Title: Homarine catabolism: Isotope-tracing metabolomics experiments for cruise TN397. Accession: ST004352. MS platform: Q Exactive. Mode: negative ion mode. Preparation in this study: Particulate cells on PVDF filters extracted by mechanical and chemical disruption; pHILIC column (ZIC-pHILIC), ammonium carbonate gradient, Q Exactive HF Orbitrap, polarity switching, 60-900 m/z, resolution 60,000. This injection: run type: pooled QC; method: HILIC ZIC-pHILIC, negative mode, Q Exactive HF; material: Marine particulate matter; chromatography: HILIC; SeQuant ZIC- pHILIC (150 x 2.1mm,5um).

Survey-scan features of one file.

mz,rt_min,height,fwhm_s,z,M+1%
107.0369,23.26,5.2e4,26,-,-
125.0346,23.28,4.8e5,46,-,-
149.0460,23.28,3.2e5,137,-,-
182.0564,23.28,8.5e4,34,-,-
174.0778,23.28,6.6e4,25,-,-
93.0196,23.28,5.6e4,40,-,-
168.0771,23.28,4.7e4,16,-,-
135.9817,23.29,5.6e4,44,-,-
99.9879,23.31,4.0e4,30,-,-
61.0041,23.32,9.3e4,24,-,-
76.9969,23.32,4.1e4,20,-,-
167.0455,23.34,4.2e4,42,-,-
189.0413,23.36,4.5e4,10,-,-
134.9809,23.37,3.5e5,67,-,-
96.9763,23.37,5.2e4,48,-,-
207.9529,23.37,4.7e4,12,-,-
111.0189,23.40,4.4e5,56,-,-
138.0663,23.40,2.1e5,9,-,-
167.0567,23.40,6.3e4,14,-,-
139.0140,23.40,6.3e4,28,-,-
209.0674,23.40,5.0e4,7,-,-
137.0459,23.42,1.2e5,10,-,-
61.0364,23.42,7.6e4,11,-,-
116.9274,23.45,3.0e5,29,-,-
114.0550,23.48,4.1e4,31,-,-
214.0786,23.49,4.5e4,12,-,-
117.9277,23.49,4.3e4,13,-,-
120.9712,23.51,4.0e4,33,-,-
94.9919,23.52,3.0e5,87,-,-
248.9659,23.52,4.8e4,13,-,-
93.0082,23.54,2.0e5,4,-,-
61.0042,23.59,6.7e4,12,-,-
147.0555,23.60,4.2e4,13,-,-
61.0020,23.62,3.3e5,7,-,-
61.0367,23.63,8.2e4,8,-,-
190.0616,23.68,5.0e4,10,-,-
152.9826,23.68,4.3e4,6,-,-
68.0242,23.69,6.7e4,18,-,-
156.9422,23.69,4.5e4,59,-,-
214.0802,23.71,7.3e4,20,-,-
115.0291,23.71,5.1e4,15,-,-
186.0778,23.71,5.0e4,14,-,-
158.0463,23.71,4.0e4,17,-,-
228.0697,23.77,5.4e4,25,-,-
108.0385,23.80,4.0e4,26,-,-
117.0198,23.82,8.2e4,8,-,-
113.0233,23.82,5.3e4,54,-,-
144.0294,23.82,4.5e4,12,-,-
133.0590,23.82,4.3e4,25,-,-
61.0046,23.83,5.8e4,13,-,-
165.0774,23.83,4.5e4,17,-,-
190.0617,23.83,4.4e4,9,-,-
153.0661,23.85,4.7e4,18,-,-
82.0399,23.86,3.7e5,11,-,-
101.0345,23.86,1.6e5,53,-,-
61.0099,23.86,8.7e4,6,-,-
141.0659,23.86,6.3e4,40,-,-
222.9296,23.86,6.3e4,55,-,-
135.0384,23.86,5.6e4,14,-,-
80.0242,23.88,5.4e4,49,-,-
102.0548,23.89,6.2e4,31,-,-
119.0352,23.89,5.0e4,13,-,-
227.0576,23.89,4.0e4,15,-,-
168.0770,23.92,4.9e4,10,-,-
87.0440,23.94,3.5e5,111,-,-
134.9601,23.96,1.3e5,69,-,-
76.9968,23.96,6.1e4,18,-,-
93.0334,23.99,2.9e5,22,-,-
61.0041,24.00,7.0e4,10,-,-
135.9817,24.00,6.0e4,29,-,-
198.0226,24.00,4.5e4,22,-,-
61.0430,24.00,4.2e4,7,-,-
96.0079,24.02,3.6e5,29,-,-
101.0232,24.02,2.9e5,76,-,-
213.0734,24.02,7.8e4,15,-,-
83.0320,24.02,4.6e4,18,-,-
61.0271,24.03,8.0e4,16,-,-
214.0804,24.03,7.0e4,11,-,-
172.0066,24.03,4.7e4,11,-,-
142.0612,24.03,4.1e4,44,-,-
173.0826,24.03,4.1e4,17,-,-
248.9659,24.05,5.2e4,21,-,-
93.0334,24.06,2.8e5,20,-,-
176.0571,24.06,4.6e4,13,-,-
211.9119,24.06,4.2e4,4,-,-
201.0777,24.08,6.2e4,61,-,-
127.0390,24.08,4.6e4,9,-,-
192.0773,24.08,4.0e4,8,-,-
111.0189,24.09,4.4e5,30,-,-
84.0079,24.09,2.3e5,59,-,-
152.0344,24.09,5.2e4,6,-,-
209.0675,24.11,4.3e4,10,-,-
76.9968,24.12,4.7e4,9,-,-
82.0399,24.16,3.8e5,11,-,-
97.0283,24.16,5.3e4,12,-,-
93.0446,24.16,4.4e4,6,-,-
111.0440,24.17,4.2e4,8,-,-
180.0408,24.19,6.4e4,36,-,-
135.0666,24.19,5.7e4,12,-,-
169.0612,24.20,4.0e4,18,-,-
176.0571,24.20,4.0e4,6,-,-
111.0189,24.22,4.9e5,6,-,-
214.0798,24.22,6.5e4,23,-,-
96.9763,24.22,4.0e4,12,-,-
96.9589,24.23,2.4e5,4,-,-
61.0044,24.23,6.9e4,14,-,-
248.9658,24.25,4.4e4,5,-,-
128.0343,24.26,1.3e5,37,-,-
171.1383,24.26,5.6e4,42,-,-
99.9879,24.28,4.4e4,30,-,-
93.0276,24.29,5.5e4,54,-,-
83.0001,24.31,4.5e4,10,-,-
129.0295,24.32,1.8e5,48,-,-
98.0429,24.32,4.0e4,22,-,-
84.0079,24.34,2.6e5,26,-,-
85.0395,24.34,1.6e5,43,-,-
68.0242,24.34,5.6e4,41,-,-
113.0345,24.36,4.8e5,40,-,-
61.0165,24.36,4.5e5,8,-,-
188.0573,24.37,6.0e4,30,-,-
128.0343,24.39,1.4e5,32,-,-
93.0195,24.39,5.5e4,54,-,-
80.0129,24.39,5.4e4,16,-,-
75.0187,24.39,5.2e4,10,-,-
119.0352,24.39,4.6e4,6,-,-
221.0678,24.39,4.3e4,13,-,-
61.0087,24.40,1.4e5,35,-,-
137.0458,24.40,1.4e5,19,-,-
102.0185,24.40,1.3e5,31,-,-
164.0822,24.40,4.6e4,28,-,-
61.0039,24.42,6.5e4,11,-,-
117.0546,24.42,4.3e4,17,-,-
93.0083,24.43,4.0e5,80,-,-
119.0240,24.43,3.5e5,81,-,-
90.0086,24.43,2.3e5,44,-,-
135.0190,24.43,1.4e5,43,-,-
108.0273,24.43,5.9e4,20,-,-
144.0292,24.43,5.7e4,10,-,-
163.0504,24.45,4.7e4,15,-,-
140.0344,24.46,6.1e4,12,-,-
103.0025,24.46,4.5e4,17,-,-
142.0401,24.46,4.0e4,25,-,-
61.0165,24.48,5.1e5,10,-,-
87.0188,24.49,2.0e5,64,-,-
121.0396,24.51,4.7e5,75,-,-
102.0185,24.51,1.8e5,30,-,-
181.0724,24.51,5.2e4,34,-,-
133.0590,24.51,4.9e4,8,-,-
189.0413,24.51,4.7e4,54,-,-
158.0157,24.51,4.2e4,15,-,-
101.0232,24.53,3.2e5,26,-,-
61.0272,24.53,6.7e4,10,-,-
186.0777,24.53,5.2e4,15,-,-
125.0710,24.53,5.1e4,52,-,-
180.0772,24.54,5.8e4,78,-,-
93.0446,24.56,5.8e4,30,-,-
115.0291,24.56,4.1e4,5,-,-
127.0390,24.59,5.0e4,25,-,-
110.0236,24.60,2.1e5,78,-,-
165.0298,24.60,5.0e4,16,-,-
106.0161,24.60,4.5e4,18,-,-
120.9712,24.62,4.1e4,26,-,-
221.0678,24.63,5.0e4,12,-,-
198.0225,24.63,4.2e4,7,-,-
61.9959,24.65,4.6e5,83,-,-
123.0189,24.65,3.2e5,79,-,-
61.0360,24.65,8.2e4,19,-,-
117.0447,24.65,4.9e4,7,-,-
226.8758,24.65,4.3e4,12,-,-
171.0403,24.65,4.3e4,6,-,-
137.0347,24.66,4.2e5,79,-,-
138.0299,24.66,2.7e5,73,-,-
112.0393,24.66,1.8e5,59,-,-
61.0039,24.66,7.2e4,14,-,-
222.9295,24.66,5.5e4,4,-,-
98.0348,24.68,2.1e5,78,-,-
94.0035,24.68,2.0e5,6,-,-
120.0192,24.68,1.9e5,30,-,-
61.0046,24.68,7.3e4,10,-,-
133.0590,24.68,5.1e4,15,-,-
176.0571,24.68,4.6e4,15,-,-
75.0187,24.68,4.5e4,11,-,-
192.0772,24.68,4.0e4,11,-,-
135.9817,24.69,5.0e4,41,-,-
112.9845,24.69,4.1e4,18,-,-
66.0085,24.71,5.0e5,73,-,-
81.0446,24.71,4.3e5,77,-,-
94.0287,24.71,2.6e5,80,-,-
109.0144,24.71,5.6e4,13,-,-
138.0379,24.73,4.5e4,18,-,-
207.0883,24.74,4.5e4,6,-,-
96.0273,24.76,4.9e4,20,-,-
96.9589,24.77,2.6e5,5,-,-
153.0661,24.77,6.2e4,12,-,-
76.9688,24.77,4.8e4,16,-,-
147.0191,24.77,4.1e4,13,-,-
61.0046,24.79,9.2e4,7,-,-
119.0352,24.79,4.2e4,18,-,-
114.0298,24.82,4.0e4,7,-,-
73.0283,24.85,2.8e5,163,-,-
97.0032,24.86,1.6e5,64,-,-
126.0186,24.88,1.2e5,38,-,-
61.0272,24.88,8.8e4,7,-,-
207.0521,24.88,4.1e4,7,-,-
61.0011,24.89,3.9e5,8,-,-
104.0342,24.91,4.0e4,9,-,-
139.0503,24.93,2.8e5,78,-,-
116.0243,24.93,1.5e5,11,-,-
168.0771,24.93,5.1e4,39,-,-
218.0681,24.93,4.1e4,6,-,-
84.0079,24.94,2.6e5,23,-,-
133.0509,24.96,1.6e5,12,-,-
